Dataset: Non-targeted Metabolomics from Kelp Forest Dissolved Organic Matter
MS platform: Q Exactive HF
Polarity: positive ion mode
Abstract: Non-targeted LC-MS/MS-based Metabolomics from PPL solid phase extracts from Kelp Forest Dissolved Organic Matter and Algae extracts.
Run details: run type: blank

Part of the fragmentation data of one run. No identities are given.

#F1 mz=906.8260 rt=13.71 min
m/z height
74.0971 36
90.9771 427
158.9640 435
216.9472 50
216.9722 95
226.9515 999
294.9410 49
303.3241 52
362.9261 186
430.9140 84

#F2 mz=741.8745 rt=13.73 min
m/z height
62.9822 109
90.9772 640
129.9877 856
158.9642 490
197.9752 272
219.0899 117
226.9513 807
265.9623 999
362.9218 52
401.9363 42

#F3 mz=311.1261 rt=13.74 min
m/z height
80.9359 47
105.1290 52
142.9386 999
175.0345 68
244.0464 52
303.3220 191
303.3572 60
311.1240 423

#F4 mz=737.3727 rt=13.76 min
m/z height
74.0972 132
76.0364 27
81.9284 44
142.9385 38
239.0883 29
487.9127 27
617.4247 215
737.3727 999

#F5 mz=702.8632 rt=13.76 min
m/z height
74.0970 31
90.9771 686
158.9641 590
226.9514 999
303.3098 26
303.3487 26
362.9262 56

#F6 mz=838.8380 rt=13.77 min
m/z height
74.0969 33
90.9771 441
158.9641 552
226.9514 999
294.9391 35
362.9262 127
430.9108 51

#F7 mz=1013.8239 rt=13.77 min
m/z height
90.9773 343
129.9880 514
158.9642 417
197.9753 167
226.9512 999
265.9621 866
303.3122 140
362.9263 208
401.9317 127
469.9234 111

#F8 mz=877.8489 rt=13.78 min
m/z height
62.9826 62
74.0969 69
90.9770 576
129.9876 860
158.9641 532
197.9749 192
226.9514 994
265.9623 999
362.9273 98
401.9382 160

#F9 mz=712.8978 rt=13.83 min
m/z height
62.9823 133
90.9771 267
129.9877 999
158.9644 128
197.9745 191
219.0770 174
226.9514 145
236.9850 133
265.9631 441
304.9726 191

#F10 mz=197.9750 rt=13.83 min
m/z height
62.9824 999
66.0607 26
85.9982 129
90.9770 114
129.9877 790
142.1590 265

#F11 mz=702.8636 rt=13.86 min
m/z height
90.9771 704
158.9642 578
226.9516 999
294.9385 25
303.3320 46
362.9260 62

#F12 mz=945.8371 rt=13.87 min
m/z height
90.9771 487
129.9877 624
158.9643 490
197.9747 164
226.9515 912
265.9626 999
362.9254 130
401.9356 189
469.9230 56
684.8021 56

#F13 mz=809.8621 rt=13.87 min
m/z height
62.9826 103
74.0973 53
90.9772 682
129.9877 999
158.9640 521
197.9747 220
226.9518 783
265.9621 992
303.3361 140
401.9366 61

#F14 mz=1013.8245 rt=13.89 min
m/z height
90.9772 479
129.9880 550
158.9643 490
197.9756 174
226.9515 999
265.9628 916
303.3361 97
362.9273 163
401.9376 181
430.9129 100

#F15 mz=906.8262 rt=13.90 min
m/z height
74.0970 28
90.9772 466
116.9283 25
158.9641 477
226.9517 999
294.9382 52
303.3055 29
303.3406 53
362.9262 221
430.9166 60

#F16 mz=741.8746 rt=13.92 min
m/z height
62.9825 115
90.9772 771
129.9877 999
158.9639 490
197.9749 288
226.9517 811
265.9307 68
265.9624 989
303.3108 48
303.3430 50

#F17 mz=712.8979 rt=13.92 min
m/z height
62.9823 103
90.9772 287
129.9877 999
158.9644 163
197.9749 135
222.2230 88
226.9518 138
236.9858 98
265.9625 449
304.9724 170

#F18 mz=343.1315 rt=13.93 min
m/z height
73.0290 179
198.0879 127
244.0918 323
343.1314 999

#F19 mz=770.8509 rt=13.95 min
m/z height
90.9772 501
158.9642 484
226.9515 999
294.9387 39
362.9261 115

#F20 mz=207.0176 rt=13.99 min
m/z height
115.9644 999
116.9722 80
133.9748 344
142.9754 31
156.9908 85
165.1143 22
165.9910 29
184.0017 124

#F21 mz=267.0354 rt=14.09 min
m/z height
53.9545 140
54.9380 138
73.0475 960
85.8766 132
91.0580 999
227.0219 178
229.0007 389
252.9838 311
265.0185 195
267.0327 204

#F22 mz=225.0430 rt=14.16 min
m/z height
91.9133 47
165.0772 144
177.8389 51
179.0925 47
211.0091 76
225.0423 999

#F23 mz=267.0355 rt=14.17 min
m/z height
73.0474 999
91.0579 915
227.0226 93
229.0018 340
247.0116 72
248.9879 48
251.0047 97
252.9836 262
265.0202 200
267.0352 193

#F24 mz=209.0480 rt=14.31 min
m/z height
111.0669 234
125.0826 999
127.0558 147
167.0931 188
209.0474 610

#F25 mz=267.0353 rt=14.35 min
m/z height
73.0475 999
91.0579 863
225.0425 75
227.0221 98
229.0013 314
247.0129 74
251.0049 80
252.9837 276
265.0204 222
267.0354 229

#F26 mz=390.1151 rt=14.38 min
m/z height
266.9999 70
267.0340 46
269.0138 34
283.0306 999
285.0462 517
301.0422 64
303.3199 39
307.8947 32

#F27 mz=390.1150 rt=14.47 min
m/z height
267.0003 70
269.0132 62
283.0305 999
285.0464 522
301.0398 115
360.8664 42

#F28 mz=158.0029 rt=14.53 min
m/z height
72.0813 51
74.0604 27
78.9976 154
97.0080 318
100.0760 33
106.9923 387
113.0600 27
116.0706 34
125.0027 999
148.0180 43

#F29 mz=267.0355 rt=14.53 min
m/z height
73.0474 999
91.0579 912
211.0278 61
225.0420 64
227.0229 89
229.0014 342
247.0113 65
252.9837 240
265.0200 197
267.0354 216

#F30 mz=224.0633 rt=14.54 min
m/z height
102.9485 173
153.9585 135
155.9747 999
156.9821 243
159.9453 144
177.9565 683
200.9720 447
208.0323 173
210.0119 110
224.0637 254

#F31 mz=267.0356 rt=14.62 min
m/z height
67.9356 140
73.0475 917
91.0580 999
203.8829 155
224.2110 111
227.0231 107
229.0016 301
252.9848 232
265.0220 229
267.0354 239

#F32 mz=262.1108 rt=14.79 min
m/z height
73.0474 447
91.0579 515
107.0186 32
221.0843 91
239.0949 999
239.1152 29

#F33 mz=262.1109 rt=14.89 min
m/z height
54.9720 34
73.0475 484
91.0578 584
131.0907 31
219.7527 108
221.0839 85
239.0949 999

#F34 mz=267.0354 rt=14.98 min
m/z height
73.0474 999
91.0578 824
211.0271 52
225.0427 58
227.0223 90
229.0014 327
251.0046 83
252.9833 242
265.0196 220
267.0352 217

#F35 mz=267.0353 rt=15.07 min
m/z height
73.0474 999
91.0578 869
225.0423 56
227.0231 103
229.0016 362
247.0133 56
251.0040 73
252.9830 214
265.0193 220
267.0350 223

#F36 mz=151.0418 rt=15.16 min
m/z height
68.0331 510
69.0454 340
69.0579 999
75.0442 351
82.0534 488
95.0858 650
109.0649 370
110.0798 612
123.0797 800
151.0418 715

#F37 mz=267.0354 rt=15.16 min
m/z height
73.0474 999
91.0579 904
211.0269 89
225.0423 69
227.0230 120
229.0016 388
251.0045 84
252.9833 258
265.0195 245
267.0350 230

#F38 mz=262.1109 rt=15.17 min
m/z height
73.0475 422
91.0579 452
97.0790 28
219.7561 99
221.0850 104
239.0667 37
239.0950 999

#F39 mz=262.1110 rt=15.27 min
m/z height
73.0475 539
91.0579 552
219.7491 85
221.0848 108
233.1943 33
239.0671 34
239.0949 999

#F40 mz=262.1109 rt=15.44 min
m/z height
72.0627 32
73.0474 489
91.0579 561
127.0591 31
221.0855 101
239.0949 999

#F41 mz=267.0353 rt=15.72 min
m/z height
73.0474 999
91.0578 880
211.0267 57
227.0228 98
229.0014 382
248.9893 50
251.0039 84
252.9834 260
265.0196 220
267.0345 200

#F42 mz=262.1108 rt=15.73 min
m/z height
56.0281 23
73.0474 473
91.0578 542
114.0739 30
121.1470 26
185.9907 25
221.0843 113
225.0408 27
239.0949 999

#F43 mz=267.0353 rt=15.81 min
m/z height
73.0474 999
91.0578 873
225.0430 62
227.0227 106
229.0015 363
247.0122 60
251.0042 77
252.9833 259
265.0196 232
267.0353 208

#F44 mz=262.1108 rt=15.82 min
m/z height
73.0474 500
91.0579 511
97.0413 33
98.0760 31
129.9701 27
146.1066 29
221.0850 120
239.0950 999

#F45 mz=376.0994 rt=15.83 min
m/z height
223.9736 86
269.0149 999
271.0312 290
283.0294 85
285.0098 365
303.3467 61
345.6687 59
363.8349 57
371.4442 75

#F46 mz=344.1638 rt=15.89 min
m/z height
52.0507 50
73.0474 353
91.0277 55
91.0579 399
221.0849 124
239.0946 999
286.0091 116

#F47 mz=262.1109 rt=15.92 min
m/z height
73.0474 511
91.0579 488
221.0844 93
239.0951 999

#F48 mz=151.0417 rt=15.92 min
m/z height
68.0332 453
69.0455 470
69.0579 653
81.0702 535
82.0530 442
95.0858 857
100.9358 659
109.0651 459
110.0797 773
151.0415 999

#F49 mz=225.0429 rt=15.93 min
m/z height
73.0471 14
75.0444 15
80.0480 12
93.0543 15
207.0325 17
211.0096 24
218.0187 31
218.0434 20
225.0426 999

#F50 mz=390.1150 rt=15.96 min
m/z height
66.0244 55
89.8962 52
222.0879 101
266.9973 78
267.0334 60
283.0308 999
285.0457 554
301.0401 71
303.3217 52
331.6866 56

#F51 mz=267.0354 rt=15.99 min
m/z height
73.0474 999
91.0578 905
211.0271 72
227.0217 110
229.0014 383
247.0130 61
251.0045 83
252.9833 288
265.0196 223
267.0353 221
